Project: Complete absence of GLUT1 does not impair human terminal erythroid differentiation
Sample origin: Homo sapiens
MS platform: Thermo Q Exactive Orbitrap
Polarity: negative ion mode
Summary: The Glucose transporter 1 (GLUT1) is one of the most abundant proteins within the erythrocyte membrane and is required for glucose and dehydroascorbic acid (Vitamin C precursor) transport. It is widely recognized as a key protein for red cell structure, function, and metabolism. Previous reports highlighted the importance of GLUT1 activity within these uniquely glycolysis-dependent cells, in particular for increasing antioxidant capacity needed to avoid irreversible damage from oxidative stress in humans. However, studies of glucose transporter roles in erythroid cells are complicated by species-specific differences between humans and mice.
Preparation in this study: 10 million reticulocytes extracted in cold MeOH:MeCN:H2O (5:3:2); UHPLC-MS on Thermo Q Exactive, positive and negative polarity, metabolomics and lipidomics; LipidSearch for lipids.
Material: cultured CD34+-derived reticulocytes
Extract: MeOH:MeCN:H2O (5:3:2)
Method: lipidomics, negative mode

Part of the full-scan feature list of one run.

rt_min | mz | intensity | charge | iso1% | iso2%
1.78 | 162.9388 | 1.3e4 | - | - | -
1.78 | 291.1967 | 6.7e4 | 1 | 22 | -
1.78 | 355.1949 | 4.2e4 | - | - | -
1.78 | 273.1499 | 3.6e4 | - | - | -
1.78 | 219.1749 | 3.5e4 | - | - | -
1.78 | 343.2278 | 2.5e4 | - | - | -
1.78 | 131.0337 | 9.8e3 | - | - | -
1.79 | 365.2331 | 6.7e4 | - | - | -
1.79 | 325.1479 | 2.5e4 | - | - | -
1.79 | 283.1550 | 2.4e4 | - | - | -
1.79 | 181.1589 | 1.4e4 | - | - | -
1.79 | 1159.1678 | 1.2e4 | - | - | -
1.79 | 239.1398 | 1.2e4 | - | - | -
1.79 | 815.1782 | 1.2e4 | - | - | -
1.80 | 491.2440 | 2.0e5 | 1 | 33 | -
1.80 | 407.2438 | 1.6e5 | 1 | 25 | -
1.80 | 315.2539 | 3.5e4 | - | - | -
1.80 | 228.9788 | 2.7e4 | - | - | -
1.80 | 399.2749 | 1.7e4 | - | - | -
1.80 | 201.9052 | 1.3e4 | - | - | -
1.80 | 181.0862 | 9.1e3 | - | - | -
1.81 | 313.2385 | 6.4e4 | - | - | -
1.81 | 470.2395 | 3.1e4 | - | - | -
1.81 | 255.1348 | 2.2e4 | - | - | -
1.81 | 237.9499 | 1.5e4 | - | - | -
1.81 | 257.1506 | 1.2e4 | - | - | -
1.81 | 336.2264 | 1.0e4 | - | - | -
1.81 | 569.3485 | 6.1e4 | 1 | 38 | -
1.81 | 348.2754 | 1.6e4 | - | - | -
1.81 | 300.2543 | 1.6e4 | - | - | -
1.81 | 160.8916 | 1.1e4 | - | - | -
1.81 | 205.0976 | 1.1e4 | - | - | -
1.81 | 139.0500 | 1.1e4 | - | - | -
1.82 | 465.2857 | 1.0e5 | 1 | 29 | -
1.82 | 539.2442 | 3.3e4 | - | - | -
1.82 | 168.0016 | 2.7e4 | - | - | -
1.82 | 507.3478 | 1.2e4 | - | - | -
1.82 | 188.0821 | 9.9e3 | - | - | -
1.83 | 361.2386 | 3.8e4 | - | - | -
1.83 | 826.5436 | 2.1e4 | - | - | -
